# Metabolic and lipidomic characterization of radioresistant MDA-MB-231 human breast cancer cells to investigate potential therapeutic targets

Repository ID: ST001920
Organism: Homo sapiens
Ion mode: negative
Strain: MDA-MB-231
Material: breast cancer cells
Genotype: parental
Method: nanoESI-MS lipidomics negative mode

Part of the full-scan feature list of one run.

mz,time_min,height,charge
595.9,1.83,4.4e3,-
790.3,1.83,3.9e3,-
558.2,1.83,3.8e3,-
809.3,1.83,3.3e3,-
617.2,1.83,3.1e3,-
819.4,1.83,3.0e3,-
578.0,1.83,4.7e3,-
632.4,1.83,3.3e3,-
833.3,1.83,2.6e3,-
557.0,1.83,4.9e3,-
592.2,1.83,4.5e3,-
812.6,1.83,2.6e3,-
719.5,1.83,2.6e3,-
1036.5,1.83,2.5e3,1
844.6,1.83,2.4e3,-
721.7,1.83,2.4e3,-
761.3,1.83,5.5e3,-
789.5,1.83,5.4e3,-
578.5,1.83,3.0e3,-
721.6,1.83,2.7e3,-
577.1,1.83,2.4e3,-
618.4,1.83,2.3e3,-
507.1,1.83,2.3e3,-
836.5,1.83,4.7e3,-
512.3,1.83,2.9e3,-
598.1,1.83,2.6e3,-
511.7,1.83,2.5e3,-
863.6,1.84,5.9e3,-
538.7,1.84,3.6e3,-
581.9,1.84,3.2e3,-
617.7,1.84,2.5e3,-
722.5,1.84,2.4e3,-
633.9,1.84,2.3e3,-
549.7,1.84,2.3e3,-
510.0,1.84,3.7e3,-
589.8,1.84,3.1e3,-
749.6,1.84,2.7e3,-
509.8,1.84,2.7e3,-
639.1,1.84,2.6e3,-
549.3,1.84,2.4e3,-
